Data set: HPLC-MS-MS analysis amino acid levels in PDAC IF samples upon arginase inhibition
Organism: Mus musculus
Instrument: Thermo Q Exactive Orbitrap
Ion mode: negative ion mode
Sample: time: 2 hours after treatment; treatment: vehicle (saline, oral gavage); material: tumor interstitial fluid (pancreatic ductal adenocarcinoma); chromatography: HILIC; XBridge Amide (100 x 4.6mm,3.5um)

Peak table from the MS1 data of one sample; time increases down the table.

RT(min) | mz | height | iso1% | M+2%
7.63 | 174.0126 | 8.1e4 | - | -
7.63 | 211.0013 | 8.1e4 | - | -
7.63 | 169.8775 | 7.6e4 | - | -
7.63 | 60.0177 | 6.9e4 | - | -
7.63 | 127.0514 | 6.9e4 | - | -
7.63 | 75.0068 | 6.1e4 | - | -
7.63 | 367.1365 | 5.8e4 | - | -
7.63 | 254.9678 | 5.5e4 | - | -
7.63 | 196.9943 | 4.6e4 | - | -
7.63 | 320.9975 | 4.4e4 | - | -
7.63 | 140.2398 | 4.3e4 | - | -
7.63 | 140.9715 | 4.3e4 | - | -
7.63 | 158.0460 | 4.1e4 | - | -
7.63 | 141.8002 | 3.8e4 | - | -
7.63 | 209.0489 | 3.4e4 | - | -
7.63 | 141.0635 | 3.1e4 | - | -
7.63 | 217.0204 | 2.9e4 | - | -
7.63 | 186.1135 | 2.5e4 | - | -
7.65 | 89.0278 | 6.8e5 | - | -
7.65 | 134.8947 | 5.6e5 | - | -
7.65 | 349.1255 | 2.3e5 | - | -
7.65 | 128.0301 | 1.4e5 | - | -
7.65 | 299.0064 | 1.1e5 | - | -
7.65 | 164.0121 | 1.1e5 | - | -
7.65 | 137.0245 | 1.0e5 | - | -
7.65 | 183.0067 | 6.8e4 | - | -
7.65 | 127.9957 | 6.7e4 | - | -
7.65 | 262.1296 | 5.1e4 | - | -
7.65 | 351.1413 | 4.7e4 | - | -
7.65 | 227.0154 | 4.5e4 | - | -
7.65 | 159.9924 | 3.6e4 | - | -
7.67 | 201.0256 | 6.7e5 | 13 | 14
7.67 | 116.9725 | 6.5e5 | - | -
7.67 | 320.0626 | 2.9e5 | - | -
7.67 | 302.0519 | 2.8e5 | - | -
7.67 | 223.0200 | 2.2e5 | 26 | -
7.67 | 210.0384 | 1.9e5 | - | -
7.67 | 238.9940 | 1.3e5 | - | -
7.67 | 143.0212 | 1.2e5 | - | -
7.67 | 141.0228 | 1.2e5 | - | -
7.67 | 134.9436 | 1.2e5 | - | -
7.67 | 185.9940 | 1.1e5 | - | -
7.67 | 189.0406 | 9.2e4 | - | -
7.67 | 234.9758 | 8.2e4 | - | -
7.67 | 158.9950 | 7.0e4 | - | -
7.67 | 174.0458 | 6.4e4 | - | -
7.67 | 188.0202 | 6.1e4 | - | -
7.67 | 201.9679 | 5.4e4 | - | -
7.67 | 174.0409 | 3.2e4 | - | -
7.67 | 276.0551 | 2.8e4 | - | -
7.67 | 336.9712 | 2.6e4 | - | -
7.70 | 288.0708 | 2.5e5 | - | -
7.70 | 187.0726 | 1.8e5 | - | -
7.70 | 272.0968 | 1.7e5 | - | -
7.70 | 266.0701 | 1.6e5 | - | -
7.70 | 172.9581 | 1.6e5 | - | -
7.70 | 278.0437 | 1.3e5 | - | -
7.70 | 262.0695 | 1.3e5 | - | -
7.70 | 141.0215 | 1.0e5 | - | -
7.70 | 264.0263 | 9.7e4 | - | -
7.70 | 319.0786 | 8.5e4 | - | -
7.70 | 129.0324 | 8.1e4 | - | -
7.70 | 202.1085 | 6.8e4 | - | -
7.70 | 302.0007 | 6.7e4 | - | -
7.70 | 213.0128 | 5.8e4 | - | -
7.70 | 235.9736 | 5.7e4 | - | -
7.70 | 248.0528 | 5.3e4 | - | -
7.70 | 253.9993 | 4.9e4 | - | -
7.70 | 125.0246 | 3.5e4 | - | -
7.70 | 236.9712 | 3.2e4 | - | -
7.70 | 125.0434 | 3.1e4 | - | -
7.70 | 84.0095 | 2.9e4 | - | -
7.72 | 189.0906 | 4.5e5 | - | -
7.72 | 308.0988 | 4.4e5 | 17 | -
7.72 | 365.1208 | 3.7e5 | 15 | -
7.72 | 198.0748 | 2.9e5 | - | -
7.72 | 116.0672 | 1.9e5 | - | -
7.72 | 204.0885 | 1.4e5 | - | -
7.72 | 326.1100 | 1.4e5 | - | -
7.72 | 141.0112 | 1.2e5 | - | -
7.72 | 110.0247 | 1.1e5 | - | -
7.72 | 299.0733 | 9.1e4 | - | -
7.72 | 198.0902 | 8.4e4 | - | -
7.72 | 255.0720 | 8.3e4 | - | -
7.72 | 286.0818 | 7.7e4 | - | -
7.72 | 158.1186 | 7.3e4 | - | -
7.72 | 141.0244 | 6.2e4 | - | -
7.72 | 353.2150 | 6.2e4 | - | -
7.72 | 112.9225 | 5.2e4 | - | -
7.72 | 141.0620 | 4.8e4 | - | -
7.72 | 120.0166 | 4.7e4 | - | -
7.72 | 217.0838 | 4.6e4 | - | -
7.72 | 126.0561 | 4.6e4 | - | -
7.72 | 283.0287 | 4.1e4 | - | -
7.72 | 226.0706 | 4.0e4 | - | -
7.72 | 133.0459 | 3.8e4 | - | -
7.72 | 232.9789 | 3.6e4 | - | -
7.72 | 348.0836 | 3.4e4 | - | -
7.72 | 200.0875 | 3.1e4 | - | -
7.75 | 146.0823 | 6.9e5 | - | -
7.75 | 119.0171 | 6.0e5 | 4 | -
7.75 | 236.0775 | 2.4e5 | - | -
7.75 | 214.0488 | 2.3e5 | - | -
7.75 | 92.0345 | 2.1e5 | - | -
7.75 | 208.1191 | 1.6e5 | - | -
7.75 | 220.0626 | 1.3e5 | - | -
7.75 | 171.0665 | 9.3e4 | - | -
7.75 | 254.1064 | 8.1e4 | - | -
7.75 | 192.0336 | 7.9e4 | - | -
7.75 | 138.9876 | 7.4e4 | - | -
7.75 | 192.0514 | 6.9e4 | - | -
7.75 | 260.1203 | 6.2e4 | - | -
7.75 | 218.0734 | 5.3e4 | - | -
7.75 | 192.0983 | 4.7e4 | - | -
7.75 | 163.0402 | 4.4e4 | - | -
7.75 | 127.0769 | 4.2e4 | - | -
7.75 | 286.9120 | 2.8e4 | - | -
7.77 | 121.0823 | 5.7e5 | - | -
7.77 | 124.0441 | 2.5e5 | - | -
7.77 | 181.9661 | 2.0e5 | - | -
7.77 | 197.9400 | 2.0e5 | - | -
7.77 | 212.0596 | 1.1e5 | - | -
7.77 | 199.9372 | 9.4e4 | - | -
7.77 | 142.0411 | 4.0e4 | - | -
7.77 | 172.0703 | 3.8e4 | - | -
7.77 | 88.0124 | 3.7e4 | - | -
7.79 | 187.0977 | 7.0e5 | 10 | 4
7.79 | 361.0926 | 5.2e5 | - | -
7.79 | 352.1220 | 2.8e5 | - | -
7.79 | 116.0749 | 1.7e5 | - | -
7.79 | 89.0349 | 1.4e5 | - | -
7.79 | 134.0283 | 8.9e4 | - | -
7.79 | 229.0484 | 6.3e4 | - | -
7.79 | 115.4909 | 4.7e4 | - | -
7.79 | 159.1027 | 3.6e4 | - | -
7.82 | 297.9726 | 2.6e5 | - | -
7.82 | 124.6515 | 2.2e5 | - | -
7.82 | 298.0239 | 1.6e5 | - | -
7.82 | 196.0728 | 1.3e5 | - | -
7.82 | 287.1283 | 9.0e4 | - | -
7.82 | 116.0771 | 8.9e4 | - | -
7.82 | 166.0293 | 8.1e4 | - | -
7.82 | 304.0343 | 6.8e4 | - | -
7.82 | 433.9750 | 5.4e4 | - | -
7.82 | 197.0316 | 4.9e4 | - | -
7.84 | 281.9966 | 2.4e5 | - | -
7.84 | 253.0929 | 1.9e5 | - | -
7.84 | 182.0321 | 1.8e5 | - | -
7.84 | 132.0303 | 9.1e4 | - | -
7.84 | 411.9935 | 7.0e4 | - | -
7.84 | 346.9906 | 6.7e4 | - | -
7.84 | 116.0382 | 6.4e4 | - | -
7.84 | 266.0191 | 5.5e4 | - | -
7.84 | 120.0788 | 5.4e4 | - | -
7.84 | 340.0200 | 5.4e4 | - | -
7.84 | 128.0069 | 5.3e4 | - | -
7.84 | 269.2123 | 4.9e4 | - | -
7.84 | 207.9689 | 4.9e4 | - | -
7.84 | 315.0504 | 3.5e4 | - | -
7.84 | 375.9504 | 2.7e4 | - | -
7.87 | 125.0044 | 7.0e5 | - | -
7.87 | 123.3667 | 6.3e5 | - | -
7.87 | 124.6531 | 6.3e5 | - | -
7.87 | 287.0521 | 5.2e5 | 11 | -
7.87 | 134.8948 | 2.4e5 | - | -
7.87 | 316.0345 | 2.1e5 | - | -
7.87 | 124.6554 | 2.0e5 | - | -
7.87 | 88.6348 | 2.0e5 | - | -
7.87 | 123.3643 | 1.9e5 | - | -
7.87 | 499.0515 | 1.1e5 | - | -
7.87 | 193.0717 | 1.0e5 | - | -
7.87 | 272.9996 | 7.3e4 | - | -
7.87 | 173.0568 | 6.3e4 | - | -
7.87 | 144.0455 | 5.9e4 | - | -
7.87 | 139.0512 | 5.9e4 | - | -
7.87 | 158.0457 | 5.5e4 | - | -
7.87 | 162.0408 | 5.5e4 | - | -
7.87 | 313.0346 | 5.4e4 | - | -
7.87 | 191.9948 | 5.0e4 | - | -
7.87 | 63.9618 | 4.9e4 | - | -
7.87 | 396.0195 | 4.3e4 | - | -
7.87 | 254.0339 | 3.2e4 | - | -
7.89 | 123.7201 | 3.8e5 | - | -
7.89 | 124.2946 | 2.9e5 | - | -
7.89 | 334.0817 | 2.8e5 | - | -
7.89 | 124.2971 | 1.4e5 | - | -
7.89 | 181.0289 | 1.3e5 | - | -
7.89 | 106.9808 | 1.1e5 | - | -
7.89 | 374.0371 | 9.8e4 | - | -
7.89 | 81.9532 | 6.8e4 | - | -
7.89 | 136.0403 | 4.2e4 | - | -
7.91 | 124.0245 | 2.9e5 | - | -
7.94 | 89.0276 | 4.7e5 | - | -
7.94 | 124.0561 | 1.9e5 | - | -
7.94 | 163.0250 | 1.5e5 | - | -
7.94 | 122.0329 | 1.1e5 | - | -
7.94 | 208.0063 | 4.6e4 | - | -
7.94 | 297.0466 | 4.5e4 | - | -
7.94 | 220.0827 | 3.1e4 | - | -
7.96 | 306.0866 | 6.5e5 | 8 | -
